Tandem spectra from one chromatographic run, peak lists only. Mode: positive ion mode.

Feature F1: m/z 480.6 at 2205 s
picco 119.1: 8197 / picco 188.6: 6723 / picco 189.9: 9999 / picco 204.1: 8525 / picco 210.4: 7377 / picco 227.0: 9999
picco 267.2: 8525 / picco 270.1: 7704 / picco 275.1: 7211 / picco 313.2: 9999 / picco 328.3: 6723 / picco 341.3: 8031
picco 413.4: 9506 / picco 415.0: 6884 / picco 426.2: 8525 / picco 438.2: 7704 / picco 448.3: 7538 / picco 459.3: 8031
picco 478.2: 6884 / picco 480.4: 8359 / picco 480.5: 6884 / picco 480.9: 7538

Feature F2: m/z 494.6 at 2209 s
picco 70.4: 1992 / picco 90.9: 1793 / picco 221.1: 1793 / picco 227.0: 2311 / picco 252.3: 1633 / picco 264.9: 1633
picco 288.9: 2231 / picco 298.4: 1712 / picco 328.7: 1593 / picco 356.9: 1633 / picco 395.2: 1872 / picco 429.2: 1793
picco 438.3: 1633 / picco 442.6: 1633 / picco 481.4: 2071 / picco 483.8: 2071 / picco 491.3: 1832 / picco 492.6: 2949
picco 494.3: 2311 / picco 494.3: 1872 / picco 494.4: 1633 / picco 494.6: 9999

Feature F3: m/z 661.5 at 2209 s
picco 113.8: 3630 / picco 121.1: 3259 / picco 162.1: 3630 / picco 217.0: 4148 / picco 250.2: 3776 / picco 311.3: 3554
picco 315.1: 3630 / picco 357.2: 3110 / picco 391.9: 4370 / picco 525.3: 3630 / picco 558.8: 3332 / picco 560.9: 3703
picco 566.2: 3554 / picco 595.4: 9999 / picco 657.9: 3186 / picco 658.4: 7406 / picco 658.5: 3776 / picco 659.1: 4296
picco 659.4: 5629 / picco 661.4: 3186 / picco 661.5: 8368 / picco 661.8: 3703

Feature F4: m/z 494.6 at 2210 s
picco 65.4: 3652 / picco 78.6: 3112 / picco 157.0: 2455 / picco 184.0: 2395 / picco 206.4: 2815 / picco 220.9: 2634
picco 227.2: 2634 / picco 237.2: 2215 / picco 271.3: 2455 / picco 289.0: 2156 / picco 293.0: 2156 / picco 306.1: 2275
picco 309.9: 2575 / picco 342.2: 3174 / picco 396.2: 2695 / picco 446.8: 3174 / picco 455.3: 2455 / picco 466.7: 2215
picco 492.8: 2575 / picco 492.9: 3474 / picco 494.2: 4851 / picco 494.6: 9999

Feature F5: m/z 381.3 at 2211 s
picco 131.1: 5483 / picco 160.0: 4624 / picco 163.1: 4838 / picco 171.9: 4301 / picco 179.0: 4194 / picco 193.6: 5375
picco 202.1: 4409 / picco 232.6: 5268 / picco 269.0: 3764 / picco 273.2: 5161 / picco 295.2: 4301 / picco 313.1: 3979
picco 314.2: 3979 / picco 343.2: 6020 / picco 363.7: 4624 / picco 365.2: 3764 / picco 366.3: 7529 / picco 373.3: 5590
picco 373.8: 3979 / picco 379.3: 9999 / picco 381.3: 4624 / picco 381.3: 4301

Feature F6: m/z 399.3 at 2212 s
picco 94.1: 774 / picco 117.3: 740 / picco 119.1: 1326 / picco 121.1: 757 / picco 133.1: 964 / picco 175.4: 705
picco 193.9: 740 / picco 195.2: 809 / picco 199.1: 1119 / picco 249.6: 826 / picco 293.2: 1188 / picco 329.1: 912
picco 333.2: 895 / picco 348.0: 774 / picco 360.3: 723 / picco 379.3: 1462 / picco 389.5: 826 / picco 397.2: 947
picco 397.3: 1273 / picco 399.1: 843 / picco 399.2: 1481 / picco 399.3: 9999

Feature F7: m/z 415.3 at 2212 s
picco 111.8: 882 / picco 115.0: 1250 / picco 140.2: 956 / picco 245.2: 833 / picco 252.1: 1250 / picco 268.7: 1078
picco 274.0: 1030 / picco 280.9: 1348 / picco 281.2: 833 / picco 300.9: 907 / picco 322.9: 1078 / picco 323.4: 809
picco 355.6: 980 / picco 361.1: 1299 / picco 398.1: 1030 / picco 412.3: 1201 / picco 412.9: 833 / picco 413.3: 1054
picco 413.4: 1422 / picco 415.0: 882 / picco 415.3: 9999 / picco 415.4: 882

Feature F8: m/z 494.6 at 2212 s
picco 109.1: 1049 / picco 152.5: 1119 / picco 181.7: 1002 / picco 227.0: 1049 / picco 253.6: 1352 / picco 270.3: 1049
picco 288.2: 956 / picco 288.9: 933 / picco 289.9: 956 / picco 297.5: 1025 / picco 311.9: 1025 / picco 357.2: 1095
picco 391.3: 909 / picco 400.8: 1119 / picco 451.2: 886 / picco 475.4: 1515 / picco 491.9: 886 / picco 492.3: 1328
picco 494.2: 886 / picco 494.3: 933 / picco 494.6: 9999 / picco 494.6: 1935

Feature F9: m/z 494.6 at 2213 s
picco 227.0: 2042 / picco 230.1: 1872 / picco 242.3: 2213 / picco 247.7: 2297 / picco 266.2: 1958 / picco 271.3: 1958
picco 290.1: 1958 / picco 294.9: 2256 / picco 298.3: 1660 / picco 345.3: 1787 / picco 356.9: 1872 / picco 364.8: 1701
picco 373.2: 2256 / picco 421.2: 1744 / picco 448.8: 1787 / picco 473.3: 2213 / picco 492.5: 1787 / picco 494.3: 1701
picco 494.3: 2297 / picco 494.6: 9999 / picco 494.8: 1958 / picco 494.9: 2425

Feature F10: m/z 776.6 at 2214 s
picco 133.1: 9164 / picco 246.1: 6528 / picco 329.2: 5834 / picco 435.2: 7499 / picco 468.8: 7221 / picco 469.3: 7084
picco 527.5: 6943 / picco 568.9: 5693 / picco 605.4: 5693 / picco 638.0: 6528 / picco 664.8: 6249 / picco 712.6: 7363
picco 729.7: 5834 / picco 730.7: 5693 / picco 735.8: 7636 / picco 772.5: 9164 / picco 772.5: 5834 / picco 773.4: 5971
picco 773.5: 6386 / picco 774.5: 9999 / picco 776.4: 6113 / picco 776.5: 7914

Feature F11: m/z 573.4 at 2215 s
picco 68.6: 6855 / picco 166.1: 5732 / picco 169.5: 5507 / picco 209.1: 5620 / picco 217.1: 6630 / picco 221.1: 6518
picco 227.0: 4719 / picco 247.2: 5844 / picco 289.9: 5620 / picco 292.2: 4719 / picco 373.2: 4831 / picco 441.0: 4606
picco 461.2: 5170 / picco 506.8: 5170 / picco 510.3: 7192 / picco 541.8: 5395 / picco 555.2: 4943 / picco 570.4: 5844
picco 571.3: 8876 / picco 571.4: 8988 / picco 571.7: 4606 / picco 573.4: 9999

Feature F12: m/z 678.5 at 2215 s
picco 144.6: 8283 / picco 227.0: 9284 / picco 227.2: 8142 / picco 262.6: 6139 / picco 283.3: 8570 / picco 284.3: 6426
picco 340.4: 7996 / picco 360.9: 6572 / picco 467.9: 6853 / picco 470.3: 8142 / picco 480.3: 6285 / picco 492.4: 5711
picco 499.2: 5711 / picco 526.3: 6426 / picco 609.4: 6426 / picco 610.3: 5855 / picco 621.8: 5998 / picco 658.4: 6285
picco 675.5: 6426 / picco 676.8: 8423 / picco 676.9: 7281 / picco 678.5: 9999

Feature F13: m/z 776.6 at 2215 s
picco 55.3: 7595 / picco 143.0: 7410 / picco 177.1: 7410 / picco 210.9: 9999 / picco 305.2: 8332 / picco 329.2: 8332
picco 330.2: 8708 / picco 361.0: 7595 / picco 430.8: 8892 / picco 469.3: 9446 / picco 493.3: 7964 / picco 550.8: 8332
picco 594.8: 8332 / picco 690.4: 8708 / picco 690.7: 8517 / picco 724.9: 8517 / picco 731.8: 8148 / picco 732.8: 7595
picco 742.4: 7595 / picco 776.4: 7779 / picco 776.6: 9815 / picco 776.6: 8708

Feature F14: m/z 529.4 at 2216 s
picco 97.0: 5234 / picco 108.0: 5346 / picco 121.1: 5234 / picco 133.1: 7323 / picco 147.1: 5117 / picco 149.1: 5698
picco 165.2: 5815 / picco 177.1: 5932 / picco 219.8: 4882 / picco 245.1: 6044 / picco 316.9: 5234 / picco 319.2: 5698
picco 324.9: 6396 / picco 335.3: 5234 / picco 359.2: 6279 / picco 454.3: 5463 / picco 482.2: 5463 / picco 493.4: 5000
picco 526.3: 9999 / picco 526.8: 5000 / picco 527.3: 5000 / picco 527.4: 5234

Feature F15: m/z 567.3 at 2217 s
picco 125.1: 1440 / picco 145.6: 1274 / picco 227.0: 1385 / picco 275.0: 1468 / picco 304.3: 1191 / picco 393.7: 1745
picco 398.8: 1191 / picco 406.8: 1523 / picco 409.3: 1191 / picco 409.3: 1329 / picco 429.5: 1412 / picco 430.9: 1191
picco 506.3: 1495 / picco 526.4: 1274 / picco 531.8: 1357 / picco 535.2: 1246 / picco 538.4: 1302 / picco 549.1: 1274
picco 565.4: 1357 / picco 567.3: 9999 / picco 567.4: 1911 / picco 567.6: 1551

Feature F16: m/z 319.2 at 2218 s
picco 113.1: 2425 / picco 120.0: 2307 / picco 139.2: 3137 / picco 163.9: 2544 / picco 191.2: 3371 / picco 194.3: 2780
picco 265.7: 3017 / picco 266.2: 3845 / picco 267.2: 2602 / picco 275.1: 4143 / picco 275.2: 3076 / picco 276.2: 2959
picco 277.7: 3491 / picco 280.5: 3432 / picco 280.7: 3491 / picco 284.2: 3371 / picco 285.2: 3906 / picco 294.7: 2367
picco 306.1: 2602 / picco 317.1: 2663 / picco 319.2: 9999 / picco 319.3: 2602

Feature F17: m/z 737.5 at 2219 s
picco 159.0: 1424 / picco 195.1: 1804 / picco 219.0: 1393 / picco 222.9: 1741 / picco 227.2: 1614 / picco 342.2: 1961
picco 379.9: 1424 / picco 410.3: 1487 / picco 426.0: 1614 / picco 458.3: 1266 / picco 486.9: 1234 / picco 534.9: 1645
picco 570.5: 1582 / picco 581.4: 1361 / picco 605.2: 1297 / picco 648.8: 1456 / picco 671.7: 1424 / picco 705.4: 1709
picco 733.9: 2057 / picco 734.0: 1550 / picco 734.1: 1297 / picco 737.5: 9999

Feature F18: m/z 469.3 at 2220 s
picco 53.8: 1081 / picco 133.0: 1302 / picco 159.6: 983 / picco 208.1: 1081 / picco 239.1: 1523 / picco 299.2: 958
picco 303.2: 1302 / picco 332.3: 958 / picco 337.2: 1254 / picco 354.9: 1351 / picco 374.3: 958 / picco 381.3: 934
picco 385.2: 1105 / picco 399.0: 1204 / picco 438.1: 1843 / picco 450.5: 1254 / picco 466.3: 1155 / picco 467.1: 1032
picco 467.2: 1400 / picco 467.5: 1793 / picco 469.3: 1032 / picco 469.3: 9999

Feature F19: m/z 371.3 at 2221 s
picco 102.4: 2396 / picco 131.1: 1611 / picco 135.0: 2479 / picco 141.1: 1694 / picco 143.1: 1694 / picco 149.0: 1777
picco 172.2: 2685 / picco 217.1: 2231 / picco 227.2: 2273 / picco 273.1: 1777 / picco 283.3: 1817 / picco 307.3: 1942
picco 313.2: 1859 / picco 334.2: 2273 / picco 350.2: 1983 / picco 350.8: 1736 / picco 352.7: 2561 / picco 353.8: 1736
picco 359.8: 2314 / picco 368.3: 2190 / picco 369.4: 1983 / picco 371.3: 9999

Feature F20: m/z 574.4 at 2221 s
picco 45.2: 5053 / picco 47.7: 4526 / picco 133.1: 9999 / picco 145.1: 4946 / picco 205.0: 4841 / picco 216.9: 4421
picco 226.9: 5473 / picco 239.0: 5580 / picco 292.3: 4841 / picco 322.9: 6313 / picco 345.9: 4421 / picco 407.3: 5683
picco 413.8: 5473 / picco 439.2: 4736 / picco 525.3: 5053 / picco 556.2: 5263 / picco 571.4: 5156 / picco 571.4: 4946
picco 572.3: 5053 / picco 574.1: 5263 / picco 574.3: 5263 / picco 574.4: 8842

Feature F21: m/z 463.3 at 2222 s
picco 56.1: 825 / picco 69.0: 717 / picco 96.4: 798 / picco 133.5: 785 / picco 171.1: 1042 / picco 174.5: 771
picco 199.1: 987 / picco 200.1: 663 / picco 234.8: 677 / picco 246.1: 663 / picco 271.1: 704 / picco 276.6: 663
picco 316.2: 717 / picco 317.2: 636 / picco 322.7: 812 / picco 365.2: 636 / picco 399.2: 677 / picco 422.4: 744
picco 428.2: 825 / picco 459.8: 677 / picco 461.2: 663 / picco 463.3: 9999

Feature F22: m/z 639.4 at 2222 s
picco 65.8: 721 / picco 92.4: 801 / picco 137.0: 705 / picco 227.0: 705 / picco 248.0: 994 / picco 255.2: 850
picco 255.3: 769 / picco 256.2: 769 / picco 265.3: 737 / picco 283.3: 2307 / picco 284.3: 1522 / picco 302.7: 833
picco 311.3: 737 / picco 324.8: 785 / picco 351.2: 817 / picco 390.9: 1538 / picco 420.3: 689 / picco 572.7: 657
picco 597.0: 817 / picco 615.1: 850 / picco 635.4: 673 / picco 639.4: 9999

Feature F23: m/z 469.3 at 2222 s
picco 146.3: 1678 / picco 166.1: 1643 / picco 185.1: 1535 / picco 215.2: 1929 / picco 226.9: 1678 / picco 237.1: 1714
picco 252.8: 1750 / picco 266.0: 1857 / picco 267.2: 2107 / picco 289.2: 1643 / picco 291.6: 1678 / picco 307.2: 2571
picco 379.3: 1608 / picco 423.4: 1857 / picco 436.2: 1571 / picco 437.7: 1571 / picco 444.2: 1964 / picco 453.4: 1714
picco 466.3: 1750 / picco 466.3: 1535 / picco 467.4: 2392 / picco 469.3: 9999

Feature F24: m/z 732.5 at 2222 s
picco 56.6: 4648 / picco 137.8: 3508 / picco 227.2: 3420 / picco 255.2: 3244 / picco 285.0: 3684 / picco 319.2: 3684
picco 335.3: 3244 / picco 341.2: 4912 / picco 342.2: 5175 / picco 359.3: 3332 / picco 449.2: 3508 / picco 499.8: 3244
picco 511.8: 3596 / picco 592.2: 3684 / picco 652.3: 3508 / picco 660.6: 4299 / picco 671.1: 3596 / picco 726.2: 3859
picco 730.5: 4299 / picco 730.5: 3684 / picco 732.4: 5790 / picco 732.5: 9999

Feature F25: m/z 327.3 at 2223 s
picco 121.0: 3093 / picco 136.3: 2961 / picco 136.5: 1974 / picco 162.9: 2434 / picco 166.0: 2040 / picco 186.2: 2697
picco 205.1: 2763 / picco 273.0: 3354 / picco 278.9: 2632 / picco 285.3: 2697 / picco 291.7: 2895 / picco 294.2: 3816
picco 306.2: 2368 / picco 306.6: 3027 / picco 309.3: 2171 / picco 311.3: 3027 / picco 315.2: 2368 / picco 325.2: 2040
picco 325.3: 2106 / picco 327.1: 2961 / picco 327.3: 9999 / picco 327.4: 2434

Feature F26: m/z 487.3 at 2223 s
picco 133.1: 4443 / picco 140.1: 3571 / picco 165.1: 3413 / picco 172.1: 3571 / picco 177.1: 3413 / picco 190.2: 3730
picco 196.1: 3095 / picco 233.1: 4047 / picco 260.0: 3332 / picco 291.1: 3413 / picco 292.2: 4523 / picco 326.3: 3254
picco 352.2: 4682 / picco 374.2: 3808 / picco 419.2: 3095 / picco 421.2: 3730 / picco 470.6: 3808 / picco 485.3: 4365
picco 485.4: 4919 / picco 485.8: 3808 / picco 487.3: 9999 / picco 487.4: 3095

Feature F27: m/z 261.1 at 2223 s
picco 65.8: 1561 / picco 65.9: 1610 / picco 72.2: 634 / picco 101.0: 3122 / picco 133.1: 2585 / picco 134.0: 829
picco 135.0: 2097 / picco 142.0: 1610 / picco 144.0: 975 / picco 149.0: 732 / picco 149.0: 1561 / picco 151.0: 2195
picco 168.1: 2878 / picco 226.6: 2683 / picco 233.1: 1902 / picco 237.1: 2146 / picco 240.1: 2341 / picco 241.8: 2780
picco 245.1: 2976 / picco 246.9: 2976 / picco 261.1: 1512 / picco 261.1: 9999

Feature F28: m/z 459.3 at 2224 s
picco 54.5: 5000 / picco 141.1: 5768 / picco 199.1: 5000 / picco 215.1: 9103 / picco 243.9: 5638 / picco 250.7: 4614
picco 281.9: 5257 / picco 295.2: 9103 / picco 337.1: 6154 / picco 343.3: 4614 / picco 347.2: 5257 / picco 383.8: 4614
picco 387.3: 5000 / picco 390.9: 6409 / picco 422.3: 5383 / picco 441.2: 5898 / picco 442.8: 6409 / picco 451.9: 4872
picco 457.3: 9999 / picco 457.3: 5127 / picco 459.3: 6664 / picco 459.7: 6279

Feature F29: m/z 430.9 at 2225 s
picco 159.0: 3088 / picco 165.2: 3381 / picco 179.0: 4118 / picco 181.0: 3308 / picco 186.1: 3381 / picco 200.1: 3308
picco 227.0: 9999 / picco 241.2: 3161 / picco 263.2: 3088 / picco 276.2: 4707 / picco 283.1: 3088 / picco 311.3: 3015
picco 363.3: 3088 / picco 372.3: 4191 / picco 401.2: 4338 / picco 401.3: 3161 / picco 405.4: 5292 / picco 408.8: 3088
picco 427.7: 3823 / picco 428.7: 4265 / picco 431.3: 6469 / picco 431.3: 4926

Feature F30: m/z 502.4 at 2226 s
picco 109.1: 3952 / picco 133.0: 4838 / picco 133.1: 5244 / picco 136.8: 4113 / picco 167.1: 3952 / picco 228.4: 3952
picco 339.3: 4113 / picco 348.3: 4194 / picco 358.7: 4113 / picco 434.4: 5566 / picco 442.8: 4033 / picco 468.3: 6288
picco 477.4: 4194 / picco 478.6: 4274 / picco 485.3: 9999 / picco 487.3: 4274 / picco 499.4: 4033 / picco 500.2: 4194
picco 500.4: 5082 / picco 502.3: 4113 / picco 502.4: 5966 / picco 502.4: 4355

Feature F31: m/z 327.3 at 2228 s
picco 63.4: 2585 / picco 67.4: 2517 / picco 83.4: 3674 / picco 103.0: 2109 / picco 118.2: 2448 / picco 121.0: 2380
picco 125.4: 2448 / picco 168.9: 2313 / picco 176.1: 2788 / picco 217.1: 2517 / picco 222.6: 2856 / picco 282.1: 2380
picco 282.7: 2993 / picco 284.1: 2041 / picco 295.2: 2176 / picco 303.1: 2654 / picco 309.3: 2109 / picco 310.3: 2585
picco 315.2: 2313 / picco 325.3: 5170 / picco 327.2: 5102 / picco 327.3: 9999

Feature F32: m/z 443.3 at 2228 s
picco 88.3: 5771 / picco 104.2: 6664 / picco 106.9: 6923 / picco 113.0: 6537 / picco 133.1: 5639 / picco 139.1: 8334
picco 188.1: 5639 / picco 188.2: 6284 / picco 202.3: 7690 / picco 275.7: 8461 / picco 351.7: 5898 / picco 353.2: 5898
picco 361.2: 6410 / picco 377.2: 5771 / picco 399.2: 6410 / picco 406.7: 7177 / picco 422.8: 8075 / picco 434.3: 6152
picco 441.3: 9999 / picco 441.4: 7177 / picco 443.3: 8334 / picco 443.4: 5898

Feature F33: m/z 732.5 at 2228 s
picco 133.1: 5000 / picco 135.1: 6279 / picco 177.1: 5117 / picco 179.1: 6742 / picco 195.1: 4650 / picco 221.1: 4882
picco 291.2: 4650 / picco 319.2: 5117 / picco 350.8: 5000 / picco 419.2: 6513 / picco 421.3: 5234 / picco 450.4: 4650
picco 460.8: 5117 / picco 463.3: 5346 / picco 554.1: 6860 / picco 555.9: 4768 / picco 654.1: 5117 / picco 670.0: 5234
picco 715.5: 5346 / picco 728.8: 6977 / picco 730.9: 5932 / picco 732.5: 9999

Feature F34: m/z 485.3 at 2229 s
picco 102.1: 6122 / picco 133.1: 6498 / picco 134.1: 6376 / picco 155.1: 5497 / picco 169.6: 5375 / picco 177.1: 6122
picco 185.3: 7997 / picco 197.1: 8876 / picco 252.1: 7875 / picco 277.2: 7626 / picco 326.2: 5497 / picco 351.3: 6625
picco 359.2: 9623 / picco 359.2: 5497 / picco 360.2: 9999 / picco 436.8: 5375 / picco 440.9: 5497 / picco 455.8: 7001
picco 475.8: 7875 / picco 480.3: 6122 / picco 483.4: 5375 / picco 485.1: 5497

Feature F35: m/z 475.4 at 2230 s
picco 121.0: 5585 / picco 122.0: 7660 / picco 131.1: 5844 / picco 138.0: 6103 / picco 139.0: 6235 / picco 153.0: 5585
picco 205.1: 7270 / picco 239.1: 6752 / picco 265.1: 5585 / picco 330.9: 5971 / picco 373.2: 5712 / picco 393.3: 6235
picco 409.4: 6103 / picco 454.3: 6884 / picco 460.4: 5971 / picco 470.7: 8183 / picco 473.3: 6884 / picco 473.3: 6493
picco 475.3: 7533 / picco 475.3: 9999 / picco 475.4: 9350 / picco 475.8: 7533

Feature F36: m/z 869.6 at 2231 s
picco 215.2: 2622 / picco 216.9: 2927 / picco 281.3: 2927 / picco 284.3: 2561 / picco 297.1: 2988 / picco 419.3: 3049
picco 420.4: 2500 / picco 469.3: 2683 / picco 550.3: 2927 / picco 621.7: 2683 / picco 636.2: 2561 / picco 640.8: 2744
picco 651.8: 3110 / picco 687.4: 2866 / picco 744.4: 3049 / picco 804.7: 2988 / picco 837.5: 2744 / picco 837.5: 2805
picco 849.7: 2866 / picco 869.6: 9999 / picco 869.6: 6098 / picco 869.7: 2500

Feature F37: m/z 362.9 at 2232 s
picco 48.8: 2331 / picco 112.4: 2761 / picco 135.1: 3620 / picco 158.9: 2392 / picco 159.0: 6625 / picco 163.1: 2639
picco 174.4: 2639 / picco 210.2: 2944 / picco 227.0: 9999 / picco 257.3: 2822 / picco 259.2: 2453 / picco 298.2: 2208
picco 301.1: 3496 / picco 302.7: 2575 / picco 337.3: 2639 / picco 341.3: 2270 / picco 360.2: 2270 / picco 361.2: 5952
picco 361.3: 2575 / picco 361.4: 2639 / picco 363.2: 2392 / picco 363.3: 3742

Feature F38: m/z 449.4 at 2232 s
picco 47.4: 2146 / picco 149.0: 5854 / picco 167.0: 4975 / picco 216.3: 2780 / picco 270.4: 2243 / picco 275.2: 2927
picco 310.7: 2829 / picco 315.2: 3513 / picco 381.3: 4389 / picco 394.2: 2146 / picco 412.4: 2439 / picco 418.1: 2585
picco 425.2: 2146 / picco 429.3: 2732 / picco 429.9: 2829 / picco 439.3: 2878 / picco 446.3: 4682 / picco 446.8: 9999
picco 447.3: 4877 / picco 449.3: 2390 / picco 449.4: 5317 / picco 449.4: 2927

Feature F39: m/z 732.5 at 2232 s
picco 144.8: 2656 / picco 227.2: 2317 / picco 283.2: 2768 / picco 287.1: 2656 / picco 305.2: 2597 / picco 315.2: 2937
picco 365.2: 2373 / picco 381.2: 2712 / picco 433.3: 2768 / picco 457.3: 3051 / picco 459.4: 2317 / picco 462.2: 2485
picco 463.9: 2373 / picco 526.3: 2881 / picco 547.3: 2824 / picco 548.3: 2429 / picco 579.3: 2373 / picco 584.3: 2373
picco 666.2: 2541 / picco 731.0: 2656 / picco 732.5: 2824 / picco 732.5: 9999

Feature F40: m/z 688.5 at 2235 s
picco 133.1: 2209 / picco 141.1: 3488 / picco 159.0: 2617 / picco 240.9: 2209 / picco 255.2: 2790 / picco 309.3: 2500
picco 319.7: 2035 / picco 327.0: 2384 / picco 405.3: 2093 / picco 414.2: 2267 / picco 426.2: 2209 / picco 503.3: 4477
picco 574.6: 2558 / picco 643.4: 3313 / picco 652.8: 2093 / picco 674.3: 2093 / picco 683.9: 2267 / picco 685.4: 3720
picco 686.6: 2325 / picco 688.4: 3022 / picco 688.5: 9999 / picco 688.9: 2617

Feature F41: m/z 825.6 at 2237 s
picco 297.1: 2375 / picco 375.2: 2265 / picco 560.2: 2761 / picco 621.4: 3205 / picco 622.9: 2375 / picco 659.6: 2707
picco 669.1: 2099 / picco 689.9: 2044 / picco 703.8: 2099 / picco 714.8: 2154 / picco 715.7: 2209 / picco 730.2: 2154
picco 744.2: 2430 / picco 758.3: 2044 / picco 759.4: 2044 / picco 770.4: 2486 / picco 770.4: 2320 / picco 793.3: 2209
picco 797.6: 2320 / picco 804.5: 2154 / picco 823.0: 2154 / picco 825.5: 9999

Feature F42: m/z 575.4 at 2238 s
picco 174.2: 2420 / picco 180.1: 1734 / picco 228.7: 2237 / picco 255.2: 2054 / picco 266.0: 2101 / picco 301.9: 1781
picco 306.9: 1826 / picco 311.3: 2009 / picco 373.1: 1826 / picco 381.2: 1918 / picco 444.9: 2237 / picco 462.9: 2374
picco 508.3: 1826 / picco 511.3: 2192 / picco 526.8: 1872 / picco 545.3: 1963 / picco 572.9: 2649 / picco 573.4: 9999
picco 573.7: 2922 / picco 575.2: 1826 / picco 575.4: 4292 / picco 575.5: 2466

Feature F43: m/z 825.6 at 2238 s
picco 175.9: 1638 / picco 195.0: 1848 / picco 227.0: 1555 / picco 324.1: 1638 / picco 375.2: 1555 / picco 376.2: 1681
picco 469.3: 1555 / picco 495.2: 1555 / picco 524.8: 1597 / picco 574.6: 1722 / picco 586.7: 2269 / picco 648.8: 1638
picco 692.9: 1597 / picco 748.0: 1806 / picco 753.8: 1638 / picco 754.5: 1597 / picco 755.3: 1722 / picco 771.3: 1597
picco 789.0: 1722 / picco 789.5: 1597 / picco 823.5: 2773 / picco 825.5: 9999

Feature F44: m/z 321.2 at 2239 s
picco 85.0: 2210 / picco 120.0: 1473 / picco 128.8: 1578 / picco 147.1: 1473 / picco 155.1: 1825 / picco 169.2: 1509
picco 236.0: 1894 / picco 244.1: 1578 / picco 266.2: 2035 / picco 267.2: 1894 / picco 275.2: 6386 / picco 275.3: 1965
picco 276.2: 3755 / picco 276.6: 1649 / picco 278.7: 2175 / picco 284.2: 1509 / picco 285.2: 1614 / picco 286.2: 1404
picco 287.2: 1544 / picco 302.7: 1789 / picco 319.2: 5966 / picco 321.2: 9999

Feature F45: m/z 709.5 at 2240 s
picco 159.0: 1886 / picco 186.1: 1817 / picco 236.9: 1380 / picco 256.9: 1380 / picco 323.5: 1650 / picco 375.9: 1515
picco 414.8: 2154 / picco 457.3: 1380 / picco 483.9: 1817 / picco 545.9: 1448 / picco 558.2: 1582 / picco 640.4: 1650
picco 657.8: 1616 / picco 669.8: 1650 / picco 682.1: 1953 / picco 688.1: 1549 / picco 699.1: 1413 / picco 706.4: 1616
picco 706.5: 1380 / picco 707.8: 2020 / picco 709.5: 9999 / picco 709.6: 1886

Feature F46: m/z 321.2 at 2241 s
picco 100.9: 1843 / picco 121.1: 2165 / picco 127.0: 1843 / picco 136.0: 2627 / picco 149.4: 1843 / picco 159.2: 2810
picco 186.2: 2027 / picco 191.2: 2350 / picco 192.9: 1889 / picco 209.0: 2396 / picco 214.1: 2673 / picco 226.9: 1889
picco 238.7: 2719 / picco 257.2: 2856 / picco 275.2: 2258 / picco 278.9: 2027 / picco 279.0: 1797 / picco 298.0: 2212
picco 305.3: 2350 / picco 319.2: 4563 / picco 321.2: 9999 / picco 321.3: 2534

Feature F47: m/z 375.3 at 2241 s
picco 141.1: 4016 / picco 173.1: 3105 / picco 175.4: 3408 / picco 184.9: 2954 / picco 218.2: 3559 / picco 240.2: 3484
picco 245.1: 4016 / picco 283.3: 2878 / picco 305.3: 4924 / picco 314.1: 3181 / picco 316.2: 3257 / picco 316.9: 3029
picco 330.4: 4016 / picco 337.2: 3257 / picco 340.8: 3711 / picco 344.3: 3484 / picco 350.7: 3711 / picco 352.7: 3029
picco 354.8: 3105 / picco 369.3: 4167 / picco 370.2: 2878 / picco 375.3: 9999

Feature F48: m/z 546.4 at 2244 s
picco 155.1: 5507 / picco 191.9: 4606 / picco 226.7: 5732 / picco 231.2: 5732 / picco 247.5: 6855 / picco 254.7: 4831
picco 272.9: 4943 / picco 291.2: 6630 / picco 298.4: 6181 / picco 310.9: 4943 / picco 434.3: 4943 / picco 444.4: 4831
picco 459.5: 6406 / picco 465.2: 8427 / picco 481.1: 5395 / picco 499.2: 4606 / picco 504.8: 6069 / picco 525.3: 5507
picco 526.5: 9999 / picco 543.7: 5507 / picco 544.4: 5620 / picco 546.7: 5283

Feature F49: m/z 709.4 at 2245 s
picco 193.0: 2285 / picco 277.1: 2333 / picco 304.8: 2428 / picco 305.2: 2095 / picco 313.3: 2524 / picco 363.1: 2666
picco 365.1: 2380 / picco 375.2: 2715 / picco 392.9: 2095 / picco 437.8: 2095 / picco 486.8: 2761 / picco 524.8: 2190
picco 577.5: 2095 / picco 584.2: 2380 / picco 653.5: 2047 / picco 664.8: 2428 / picco 687.4: 2333 / picco 688.1: 2524
picco 705.9: 2047 / picco 707.0: 2047 / picco 707.8: 2856 / picco 709.5: 9999

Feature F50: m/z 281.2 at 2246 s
picco 76.0: 6889 / picco 114.9: 4729 / picco 130.6: 7836 / picco 145.0: 6352 / picco 149.0: 6889 / picco 152.9: 5810
picco 162.7: 5268 / picco 183.9: 5673 / picco 197.0: 4729 / picco 198.1: 7973 / picco 207.2: 5405 / picco 215.8: 5405
picco 239.7: 5810 / picco 241.7: 6620 / picco 245.2: 5405 / picco 248.2: 6215 / picco 261.1: 5268 / picco 264.2: 4865
picco 279.1: 5405 / picco 279.2: 5136 / picco 281.1: 6757 / picco 281.2: 9999

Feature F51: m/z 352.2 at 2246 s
picco 68.7: 2676 / picco 91.1: 2802 / picco 96.6: 2802 / picco 121.1: 3249 / picco 127.0: 3313 / picco 143.0: 2993
picco 143.1: 2802 / picco 146.0: 3313 / picco 150.1: 9999 / picco 167.1: 3693 / picco 180.1: 4714 / picco 192.1: 3313
picco 194.1: 5161 / picco 195.1: 3820 / picco 240.9: 3440 / picco 262.9: 3249 / picco 306.3: 2929 / picco 313.3: 2802
picco 329.3: 3376 / picco 331.3: 4394 / picco 331.3: 2802 / picco 337.0: 2866

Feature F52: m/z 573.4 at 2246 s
picco 158.1: 3200 / picco 241.0: 2932 / picco 292.2: 2866 / picco 298.4: 3667 / picco 302.9: 4199 / picco 342.9: 3266
picco 364.9: 3200 / picco 380.9: 3798 / picco 406.8: 2666 / picco 419.3: 3532 / picco 458.8: 2800 / picco 460.8: 2800
picco 541.3: 3667 / picco 570.4: 3867 / picco 570.6: 2734 / picco 570.8: 2932 / picco 571.3: 3000 / picco 571.3: 3532
picco 571.4: 4733 / picco 571.7: 3000 / picco 573.3: 3000 / picco 573.4: 9999

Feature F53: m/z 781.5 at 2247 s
picco 51.8: 2500 / picco 190.5: 2228 / picco 227.2: 2336 / picco 230.8: 2228 / picco 352.9: 2282 / picco 398.9: 2988
picco 482.9: 2663 / picco 500.9: 2553 / picco 545.2: 2336 / picco 548.2: 2391 / picco 575.3: 2553 / picco 579.4: 2445
picco 600.9: 2610 / picco 614.8: 2717 / picco 676.8: 2282 / picco 686.8: 2391 / picco 704.8: 2934 / picco 707.8: 2336
picco 719.8: 2771 / picco 778.5: 2445 / picco 779.5: 3205 / picco 781.5: 9999

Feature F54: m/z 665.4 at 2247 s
picco 107.3: 3288 / picco 155.6: 3154 / picco 205.1: 3222 / picco 226.9: 5371 / picco 255.2: 3423 / picco 301.8: 3488
picco 305.3: 3354 / picco 309.3: 5502 / picco 311.3: 5571 / picco 312.3: 3891 / picco 347.2: 3757 / picco 419.2: 4294
picco 496.9: 3423 / picco 643.4: 3354 / picco 643.7: 3488 / picco 651.1: 3088 / picco 661.4: 3354 / picco 662.6: 4765
picco 663.4: 3691 / picco 663.6: 3154 / picco 665.4: 4631 / picco 665.4: 9999

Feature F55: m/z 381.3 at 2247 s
picco 61.1: 6176 / picco 188.0: 8529 / picco 199.0: 6616 / picco 218.1: 8383 / picco 227.0: 7060 / picco 251.1: 6176
picco 295.2: 6616 / picco 328.2: 8236 / picco 332.2: 7499 / picco 340.7: 7206 / picco 341.2: 6762 / picco 347.7: 6030
picco 351.3: 6616 / picco 353.2: 8822 / picco 355.2: 6323 / picco 356.1: 6616 / picco 358.9: 9999 / picco 362.9: 7792
picco 370.2: 6030 / picco 379.2: 6469 / picco 381.1: 6913 / picco 381.3: 6469

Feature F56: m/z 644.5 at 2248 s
picco 132.1: 2086 / picco 133.1: 4487 / picco 134.0: 2008 / picco 168.0: 2047 / picco 177.1: 2362 / picco 216.0: 2047
picco 240.9: 2243 / picco 301.1: 2204 / picco 341.0: 2558 / picco 456.2: 2047 / picco 459.3: 3032 / picco 469.2: 2165
picco 515.3: 2284 / picco 564.3: 2323 / picco 586.8: 2047 / picco 623.4: 2284 / picco 641.4: 2558 / picco 641.6: 2204
picco 641.9: 2401 / picco 642.4: 2284 / picco 644.4: 3308 / picco 644.5: 9999

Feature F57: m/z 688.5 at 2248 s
picco 59.3: 2600 / picco 59.3: 2335 / picco 133.1: 2158 / picco 133.1: 2820 / picco 141.1: 2026 / picco 159.0: 2246
picco 159.0: 2026 / picco 226.1: 2688 / picco 265.2: 2246 / picco 285.1: 2158 / picco 350.9: 2202 / picco 361.2: 2246
picco 388.9: 2026 / picco 503.3: 2158 / picco 547.2: 2291 / picco 576.8: 2644 / picco 591.2: 2820 / picco 624.4: 2158
picco 654.6: 2291 / picco 680.1: 2070 / picco 686.5: 2246 / picco 688.5: 9999

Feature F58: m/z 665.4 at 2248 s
picco 121.1: 1999 / picco 153.0: 2097 / picco 254.8: 2488 / picco 281.2: 2195 / picco 283.3: 2976 / picco 309.3: 4682
picco 310.3: 2976 / picco 311.3: 4243 / picco 330.1: 2048 / picco 333.2: 2243 / picco 476.1: 2390 / picco 481.3: 2048
picco 632.7: 2146 / picco 634.7: 2488 / picco 634.8: 2829 / picco 635.6: 2439 / picco 640.4: 2390 / picco 646.7: 2341
picco 654.6: 2243 / picco 663.4: 5122 / picco 663.6: 2097 / picco 665.4: 9999

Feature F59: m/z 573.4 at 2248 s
picco 131.0: 2588 / picco 157.4: 2883 / picco 197.1: 3059 / picco 220.9: 2824 / picco 227.0: 2942 / picco 240.9: 3235
picco 272.2: 2705 / picco 323.8: 3235 / picco 338.7: 3059 / picco 345.4: 3293 / picco 351.0: 3764 / picco 399.6: 3293
picco 406.3: 3235 / picco 412.7: 2942 / picco 492.3: 3176 / picco 512.5: 3176 / picco 571.4: 4587 / picco 571.5: 2883
picco 571.6: 3000 / picco 573.3: 2824 / picco 573.4: 9999 / picco 573.5: 3352

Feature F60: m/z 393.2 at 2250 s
picco 149.0: 3144 / picco 171.1: 3774 / picco 189.9: 5410 / picco 194.1: 3081 / picco 207.9: 3081 / picco 229.6: 3332
picco 229.9: 3081 / picco 256.0: 3584 / picco 259.9: 3144 / picco 339.2: 3020 / picco 339.2: 3081 / picco 353.9: 3711
picco 359.3: 4150 / picco 359.8: 3523 / picco 363.2: 3523 / picco 368.3: 4968 / picco 368.8: 3081 / picco 369.8: 3020
picco 370.8: 3523 / picco 378.2: 3584 / picco 393.2: 9999 / picco 393.3: 4716

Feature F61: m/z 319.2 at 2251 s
picco 68.6: 2485 / picco 75.4: 2138 / picco 125.5: 2544 / picco 166.0: 2600 / picco 182.9: 2773 / picco 185.1: 3064
picco 186.7: 2544 / picco 199.7: 2773 / picco 210.9: 2369 / picco 226.0: 2312 / picco 247.2: 2485 / picco 249.5: 2717
picco 252.9: 2428 / picco 261.5: 3352 / picco 268.2: 2658 / picco 275.2: 3178 / picco 276.2: 2196 / picco 284.2: 2254
picco 285.7: 2544 / picco 301.2: 2658 / picco 317.3: 2428 / picco 319.2: 9999

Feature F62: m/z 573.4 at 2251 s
picco 155.0: 2329 / picco 178.8: 1872 / picco 227.0: 2329 / picco 239.5: 2101 / picco 241.0: 2101 / picco 242.9: 2237
picco 257.9: 2146 / picco 276.0: 2146 / picco 347.2: 2054 / picco 412.3: 2374 / picco 415.1: 1918 / picco 428.8: 2192
picco 481.4: 1918 / picco 540.7: 2282 / picco 541.4: 1872 / picco 553.0: 2237 / picco 563.7: 2237 / picco 571.3: 3425
picco 571.4: 2556 / picco 573.3: 3789 / picco 573.4: 9999 / picco 573.5: 2420

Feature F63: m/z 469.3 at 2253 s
picco 64.4: 1407 / picco 117.1: 1149 / picco 168.1: 1235 / picco 179.0: 1120 / picco 179.2: 1265 / picco 205.7: 1265
picco 259.1: 1494 / picco 288.3: 1149 / picco 301.1: 1265 / picco 317.1: 1235 / picco 329.2: 2470 / picco 335.2: 1265
picco 400.8: 1437 / picco 410.7: 1723 / picco 417.7: 1925 / picco 460.7: 1350 / picco 467.3: 2040 / picco 467.4: 1178
picco 467.5: 1839 / picco 467.8: 1982 / picco 469.3: 9999 / picco 469.4: 1867

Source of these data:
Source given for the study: mouse
MS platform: maXis
Project: Autism MIA mouse model 20140808
